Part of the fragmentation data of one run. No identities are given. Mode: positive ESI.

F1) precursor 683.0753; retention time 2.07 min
622.0226:100 623.0325:19 540.0038:11 622.9288:9 622.9885:8 621.8890:5 621.7963:5 414.9848:4 624.0059:4 167.0154:4

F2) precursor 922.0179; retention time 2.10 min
789.9789:100 239.0482:99

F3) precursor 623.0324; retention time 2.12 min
540.0052:100 623.0314:92 477.9891:41 558.0182:37 475.9924:24 393.9685:24 455.9861:18 415.9722:14 413.9740:14 541.0088:12 331.9522:11 351.9599:10 457.9844:7 289.9433:6 333.9503:6 478.9807:5 125.9945:5 290.9319:5 269.9372:5 395.9691:5 287.9448:4 291.9362:4 353.9521:4 373.9630:4 416.9698:4 559.0211:4 352.9417:4 329.9581:4 391.9802:4 204.9736:4 349.9662:4

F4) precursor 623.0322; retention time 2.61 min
540.0066:100 623.0341:90 477.9887:37 558.0143:31 393.9699:23 475.9942:23 455.9874:22 413.9751:17 415.9740:16 331.9565:13 541.0051:12 289.9431:9 351.9557:8 457.9833:6 353.9546:5 291.9376:5 290.9261:5 478.9912:4 309.9543:4 373.9658:4 204.9762:4 287.9445:4 395.9651:4 559.0199:4 269.9380:4 329.9546:4 352.9397:3 411.9830:3 349.9626:3 245.9387:3 311.9493:3 391.9780:3 125.9944:3

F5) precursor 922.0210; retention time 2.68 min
301.0711:100 922.0199:47 302.0691:19 303.0698:6 644.0051:5 319.0968:4 300.9926:4 303.0423:4 304.0682:4 227.1136:3

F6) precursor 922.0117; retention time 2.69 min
301.0710:100 922.0152:98 302.0742:20 303.0732:10 226.0189:8 279.0757:6 305.0382:5 404.1138:5 260.0818:5

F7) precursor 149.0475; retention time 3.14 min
133.0171:100 115.0089:46 132.9843:20 110.9799:18

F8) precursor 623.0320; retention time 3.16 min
540.0058:100 623.0328:95 477.9898:39 558.0171:35 393.9717:25 475.9928:24 455.9865:19 413.9769:18 415.9695:13 541.0119:12 331.9531:12 351.9597:9 457.9832:9 289.9409:7 287.9482:6 395.9637:6 478.9828:5 373.9630:5 125.9938:5 353.9523:5 333.9492:5 411.9815:5 559.0231:5 329.9594:4 476.9997:4 290.9291:4 309.9561:4 291.9425:4 391.9749:3 311.9478:3

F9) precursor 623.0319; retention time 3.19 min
540.0059:100 623.0303:84 477.9893:37 558.0151:35 393.9690:23 475.9916:23 455.9870:18 541.0131:14 413.9751:13 415.9708:13 331.9544:13 351.9619:10 289.9418:6 457.9876:6 559.0188:6 373.9664:5 353.9569:5 395.9655:5 125.9947:5 287.9485:4 478.9833:4 333.9479:4 269.9382:4 416.9596:4 391.9680:4 204.9762:4 329.9635:3 290.9289:3

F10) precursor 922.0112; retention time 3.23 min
922.0140:100 790.0030:9 793.8978:5 588.1466:5

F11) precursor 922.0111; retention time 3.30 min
922.0176:100 789.9985:11 403.1520:6 674.2421:5 475.9634:5 789.9048:5 677.9883:5 618.1964:4 643.2827:4

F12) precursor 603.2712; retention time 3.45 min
263.0794:100 415.1590:37 245.0723:27 417.1593:8 433.1757:8 416.1664:6 233.0831:6 227.0607:6 397.1412:6 413.2617:5 416.1302:5 287.0996:4 286.1027:4 229.0789:4 418.2755:4 265.0908:4 307.1447:4 129.0713:4 543.2367:4 290.1173:3 200.0854:3 209.0580:3 245.1948:3 343.0409:3 381.0901:3 264.0271:3 456.1746:3 178.0869:3

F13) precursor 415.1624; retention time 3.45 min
263.0816:100 245.0726:68 227.0589:22 127.0762:13 281.0927:12 225.1115:12 264.0786:12 225.0867:12 246.0674:9 278.1712:9 229.0675:8 100.9908:8 100.0764:7 287.0724:7 268.0784:7 327.8749:7 110.0769:6 239.0317:6 140.0589:6 151.0693:6 153.0922:6 215.1064:6 255.1681:6 207.0996:6 140.0803:6 354.7490:6 269.0849:6 139.0757:6 268.1037:6 287.1103:6 139.1056:5 296.8376:5 399.2947:5 255.1184:5 189.0435:5 343.0403:5

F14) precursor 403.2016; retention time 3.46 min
139.0757:100 127.0763:51 151.0753:18 140.0776:11 355.1688:7 290.1113:7 263.0768:6 246.0889:6 319.1546:6 247.0887:6 252.1605:6 257.0758:5 277.1383:5 309.1924:5 124.0359:5 258.1602:5

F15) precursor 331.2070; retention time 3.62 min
331.2079:100 139.0786:11 127.0743:11 185.1002:7 189.0919:6 215.0792:6 123.0546:6 261.0599:5 117.0769:5 129.0841:5 142.0858:5 171.1192:5 263.1224:5 121.1081:5 151.0888:5 98.9868:5 111.0937:5 196.1071:5 237.0817:5 299.1179:5 121.0911:5 230.0475:5 286.0901:5 189.1258:5 224.1264:5 107.0824:5 141.1289:5 285.0814:5

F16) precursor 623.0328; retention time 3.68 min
540.0060:100 623.0320:94 477.9871:41 558.0157:35 393.9719:26 475.9899:25 455.9869:21 413.9775:16 415.9714:15 351.9593:12 331.9518:11 541.0092:11 289.9444:10 457.9868:8 329.9580:5 478.9812:5 395.9651:5 269.9370:5 291.9403:5 287.9501:5 559.0189:4 290.9253:4 416.9595:4 371.9672:4 373.9658:4 353.9534:4 204.9743:4 349.9641:4 245.9391:4 333.9482:4 292.9207:4 125.9912:4 311.9488:4 411.9769:3 309.9436:3

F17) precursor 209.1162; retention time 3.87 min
162.0583:100 134.0630:42 106.0737:14 152.0757:13 134.0447:12 135.0616:12 191.0730:11 110.0611:11 163.0571:11 138.0464:9 120.0891:8 152.0494:7 149.0572:7 148.0433:6 153.0698:6 121.0346:6 120.0457:6 156.1032:6 111.0446:5 112.0574:5 133.0648:5 152.1052:5 96.0477:5 165.0314:5

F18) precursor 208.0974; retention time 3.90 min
162.0535:100 134.0623:33 120.0396:25 138.0592:16 163.0615:15 152.0731:11 107.0917:9 191.0789:8 135.0519:8 110.0617:7 139.0718:7 149.0633:7 147.1160:6 118.0809:6 117.0639:5 95.0527:5 146.1003:5 163.0324:5 134.0150:5

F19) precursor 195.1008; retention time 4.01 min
163.0422:100 135.0458:48 133.0287:13 164.0477:9 163.0074:7 136.0359:5 105.0242:3 165.0455:3 105.0687:3 132.9875:3 120.9857:3 138.0603:3 178.1242:3

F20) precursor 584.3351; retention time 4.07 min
504.3734:100 486.3680:55 505.3750:28 487.3641:12 506.3758:9 486.3034:7 285.1938:6 577.2784:6 204.1199:5 558.0206:5 357.1925:5 139.0732:5 187.1556:4 486.2458:4 560.2725:4 193.1105:4 488.3102:4 199.1459:3 231.0965:3 483.3581:3 559.2342:3 211.1429:3 325.2490:3 512.2029:3 169.0643:3 570.1592:3 120.0887:3 540.2170:3 504.0841:3 505.1963:3 143.0706:3 191.1830:3 291.1751:3 375.1037:3 505.2696:3 343.1177:3

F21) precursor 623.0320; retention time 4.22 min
623.0328:100 540.0049:93 477.9881:40 558.0161:33 393.9699:24 475.9927:23 455.9872:21 415.9692:15 413.9751:13 331.9525:12 541.0070:10 351.9644:8 289.9406:8 457.9856:6 353.9528:5 269.9384:5 559.0223:5 478.9851:4 373.9575:4 395.9675:4 291.9315:4 329.9581:4 287.9486:4 309.9506:4 290.9289:4 333.9513:3 204.9745:3

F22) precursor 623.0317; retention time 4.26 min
540.0055:100 623.0318:94 477.9901:42 558.0162:36 393.9687:23 475.9925:22 455.9904:22 413.9771:17 331.9550:13 541.0108:13 415.9705:12 351.9602:9 457.9833:8 289.9428:6 290.9271:5 353.9565:5 559.0246:4 329.9579:4 125.9953:4 373.9645:4 309.9505:4 291.9404:4 478.9800:4 287.9446:4 333.9500:4 292.9223:3 391.9736:3 411.9791:3

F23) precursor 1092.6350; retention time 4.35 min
556.3308:100 574.3397:94 520.3079:85 502.2982:84 538.3189:72 238.0754:54 255.2102:45 557.3351:39 575.3452:39 503.2986:28 521.3120:28 271.2056:27 539.3204:26 266.1064:22 413.3008:18 395.2911:17 471.3143:16 253.1910:16 377.2802:14 538.2472:13 558.3360:13 273.2238:12 576.3259:12 272.2111:11 522.3134:10 301.2540:9 504.2873:9 220.0648:9 596.3085:9 556.2273:8 126.0240:7 414.3033:7 396.3055:7 540.3376:7 256.2096:6 462.2569:5

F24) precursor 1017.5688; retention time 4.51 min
385.3088:100 423.2860:99 403.3196:66 483.2770:34 367.2987:34 418.3307:34 436.3423:29 465.2665:29 349.2889:29 386.3121:29 383.2933:22 424.2893:21 425.3001:18 404.3232:17 521.2556:13 441.2968:12 420.3428:11 484.2815:10 419.3300:10 368.3037:10 437.3456:10 464.2814:9 241.1961:9 350.2932:8 518.3106:8 516.2941:8 466.2712:7 251.1810:7 421.3332:7 447.2534:7 401.3043:6 365.2841:6 438.3568:6 384.2949:6 399.3289:5 443.3120:4

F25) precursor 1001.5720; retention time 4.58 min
385.3077:100 403.3180:63 367.2974:46 349.2874:46 464.2806:43 386.3115:28 465.2788:19 251.1792:18 404.3217:17 241.1954:14 368.3014:13 350.2904:12 482.2910:9 287.1997:9 447.2548:9 483.2813:9 500.3013:7 269.1895:5 466.2823:5 369.3098:5 387.3145:4 351.3030:4 449.2656:4 421.3311:4 252.1829:4 405.3203:3 383.2913:3 467.2784:3 267.2101:3 448.2572:3 501.2990:3 484.2787:3 339.2699:2 242.2001:2

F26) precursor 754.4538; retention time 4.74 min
449.2703:100 351.3029:86 467.2805:84 369.3131:80 387.3240:32 450.2748:30 352.3066:24 468.2853:24 370.3173:23 451.2729:9 388.3276:8 469.2815:8 253.1940:6 353.3079:3 371.3190:3 255.2096:3 405.3366:3 281.2256:3 271.2042:3 241.1947:3 257.2286:2

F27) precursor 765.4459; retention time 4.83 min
427.3175:100 369.3130:42 449.2694:33 467.2800:32 351.3025:32 428.3207:26 445.3270:26 387.3253:16 468.2873:14 450.2731:13 370.3178:12 352.3090:12 446.3290:8 429.3233:8 525.2857:6 469.2812:6 461.2676:5 388.3257:4 451.2796:4 526.2935:4 462.2760:3 405.3394:3 255.2098:3 371.3210:3 463.3324:2 479.2675:2 417.3308:2 281.2311:2

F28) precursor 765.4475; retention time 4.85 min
427.3177:100 369.3123:40 449.2717:39 467.2820:35 351.3045:30 445.3259:29 428.3183:25 387.3261:17 370.3168:14 352.3071:13 468.2897:11 450.2686:11 446.3333:9 525.2823:7 429.3253:6 388.3257:5 451.2730:5 461.2760:4 469.2754:4 417.3419:3 479.2822:3 405.3386:3 257.2245:3 447.3353:3 463.2825:3 409.3136:2 371.3171:2

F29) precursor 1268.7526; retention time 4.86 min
467.2798:100 387.3237:55 427.3168:54 925.6447:49 369.3152:46 947.6227:42 525.2842:40 468.2864:32 1027.5844:31 926.6531:27 948.6291:26 929.6246:25 449.2739:23 1028.5927:21 827.6852:19 907.6381:18 351.3053:18 1005.5908:17 445.3263:17 526.2910:17 428.3220:16 845.6833:14 1006.6074:14 388.3335:14 930.6237:14 469.2859:13 370.3076:13 927.6518:12 1029.5795:11 925.5453:11 849.6615:10 450.2743:10 846.6862:8 908.6417:8 949.6243:8 889.6169:8

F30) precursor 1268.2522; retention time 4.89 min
467.2812:100 369.3102:50 1027.5912:41 387.3248:40 427.3169:39 525.2840:38 925.6475:38 947.6251:35 468.2833:30 926.6446:25 1005.6139:25 449.2744:23 907.6312:22 948.6243:22 929.6251:21 1028.5913:19 370.3173:16 526.2903:15 445.3254:15 351.3068:12 845.6750:12 388.3294:10 1029.5779:10 949.6176:9 827.6514:9 867.6729:9 1006.5850:9 930.6341:8 849.6685:8 828.6642:8 428.3217:8 469.2760:8 927.6321:8 908.6376:7 846.6855:7 450.2780:7

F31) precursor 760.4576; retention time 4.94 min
449.2705:100 369.3144:88 351.3051:78 467.2762:68 461.2663:36 450.2717:30 352.3086:28 387.3279:28 468.2874:25 370.3135:21 417.3315:16 451.2741:16 427.3130:14 253.1943:14 469.2840:13 462.2821:13 479.2817:13 497.2831:12 353.3073:12 388.3199:9 379.1893:8 255.2122:8 463.2800:7 371.3186:7 381.3155:6 399.3253:6 257.1819:6 480.2827:6 445.3314:6 467.1963:6 281.2270:5 215.1804:5 428.3257:5 199.1455:5 254.1988:5 461.2021:5

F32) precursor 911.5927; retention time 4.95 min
355.2607:100 449.2711:88 369.3133:84 373.2714:81 351.3034:75 467.2807:71 387.3237:37 450.2739:28 356.2650:24 370.3158:22 352.3072:21 374.2751:20 468.2851:19 388.3280:10 469.2842:7 451.2709:7 253.1946:5 337.2504:5 357.2702:5 831.6411:4 405.3361:4 271.2077:4 371.3183:3 375.2758:3 213.1651:3 255.2115:3 241.1997:3 227.1827:3 281.2244:2 215.1821:2 254.2023:2 813.6188:2 353.3011:2 231.1688:2 245.1562:2

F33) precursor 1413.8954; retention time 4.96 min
467.2818:100 387.3204:39 369.3146:35 468.2844:30 925.6426:26 373.2735:22 449.2717:20 926.6476:15 831.6406:12 1005.6088:11 907.6413:10 845.6866:10 911.5977:9 351.3031:8 846.6917:8 469.2895:8 1006.6086:7 832.6448:7 370.3166:7 388.3286:7 827.6729:7 908.6335:7 927.6495:6 355.2642:6 503.2953:5 374.2787:5 813.6213:5 450.2704:5 467.1719:5 912.6014:4 828.6814:4 405.3306:4 1007.6113:4 485.2999:4 889.6262:3 451.2710:3

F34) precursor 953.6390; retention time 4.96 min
397.3089:100 379.2977:80 415.3197:48 449.2736:23 398.3138:21 253.1973:19 467.2830:19 361.2889:18 380.2987:18 271.2092:18 413.3378:15 416.3265:15 387.3253:12 351.2980:11 255.2109:10 369.3167:10 493.2964:10 450.2704:9 417.3332:9 395.3178:8 413.3112:8 352.3034:7 297.2310:7 399.3137:7 373.2726:7 468.2872:7 433.3261:6 511.3164:6 451.3349:6 269.1922:6 355.2703:5 251.1841:5 109.1056:5 272.2037:5 273.2179:5 559.2648:5

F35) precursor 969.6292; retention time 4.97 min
413.3059:100 431.3159:78 449.2745:69 467.2827:68 429.2949:49 369.3141:44 427.3162:37 414.3078:31 387.3220:28 468.2822:28 411.2877:27 432.3186:27 351.2989:27 395.2883:22 450.2643:21 447.3090:19 430.3000:18 253.1956:17 352.3113:16 271.2092:15 412.2891:14 255.2158:13 397.3085:12 370.3179:10 415.3142:10 469.2760:9 396.2798:9 387.2865:8 373.2811:8 393.2802:8 525.2678:8 388.3212:8 396.3085:7 355.2683:7 380.3051:6 435.2772:6

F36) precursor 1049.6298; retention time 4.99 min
413.3405:100 467.2810:94 511.3057:72 395.3306:57 449.2678:56 369.3126:51 493.2974:47 387.3247:44 414.3434:38 431.3516:37 427.3156:36 468.2827:32 351.3018:29 432.3538:23 547.2670:22 512.3127:20 475.2882:19 445.3226:19 494.3019:18 469.3243:17 370.3181:16 377.3170:16 450.2767:15 525.2840:15 396.3377:14 549.2825:12 428.3197:12 388.3275:11 352.2995:10 429.3324:9 411.3230:9 537.2761:8 471.3419:8 470.3288:7 559.2518:7 451.2695:7

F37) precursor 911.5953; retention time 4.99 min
355.2622:100 449.2713:95 467.2817:94 373.2714:91 369.3119:86 351.3045:71 387.3223:48 370.3164:38 450.2770:35 356.2679:29 352.3051:23 468.2862:22 374.2820:19 388.3327:16 371.2583:15 337.2527:10 468.2272:9 449.1875:8 469.2823:8 357.2698:8 451.2709:7 389.3414:7 255.2135:7 253.1856:6 147.1158:6 227.1768:5 353.2496:5 405.3392:5 149.1345:5 395.2898:5 356.1931:5 254.2031:5 450.2119:4 243.2092:4 831.5970:4 241.1948:4

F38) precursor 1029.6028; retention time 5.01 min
479.2812:100 461.2708:89 480.2844:30 399.3246:28 462.2751:25 253.1951:15 427.3154:13 271.2049:11 481.2858:11 381.3141:10 255.2097:10 273.2213:9 463.2751:8 467.2842:8 400.3259:7 369.3159:7 497.2934:6 449.2714:6 109.1048:6 383.3279:5 401.3423:5 515.3038:5 351.3033:4 445.3300:4 417.3348:4 457.3270:4 254.1970:4 387.3273:3 382.3164:3 428.3184:3 525.2847:3 272.2107:3 537.2830:3 468.2866:2 498.2932:2 482.2825:2

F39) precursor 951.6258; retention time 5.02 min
413.3029:100 395.2939:82 431.3133:53 414.3030:51 271.2065:45 369.3137:41 467.2814:30 432.3091:30 415.2949:23 387.3198:23 449.2733:22 396.2914:22 461.2805:18 433.3111:15 255.2107:15 253.1994:14 397.3065:13 461.2443:12 272.2131:12 468.2797:11 399.3327:11 351.3023:11 431.2662:10 401.3037:10 370.3110:9 447.2717:9 379.3005:9 417.2887:9 339.2705:9 622.0230:8 462.2656:8 450.2816:8 352.3163:8 451.2911:8 465.2720:8 273.2180:8

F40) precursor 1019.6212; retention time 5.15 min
463.2864:100 481.2976:85 464.2880:31 482.2983:26 401.3408:20 467.2807:16 369.3152:14 449.2668:11 465.2868:8 387.3250:7 483.2950:7 351.3014:6 402.3430:6 383.3284:6 370.3169:5 468.2848:4 464.2283:4 517.3145:4 499.3036:4 459.3383:3 450.2717:3 352.3103:3 388.3240:3 481.1746:2 461.2505:2 469.2802:2 466.2935:2 859.7048:2 479.2766:2

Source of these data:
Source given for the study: animalia
Instrument: maXis
Preparation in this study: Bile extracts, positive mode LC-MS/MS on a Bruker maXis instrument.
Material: bile
Method: positive mode LC-MS/MS, maXis
Dataset: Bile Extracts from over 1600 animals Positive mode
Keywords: Bile Acids, Animals, Bile Salts
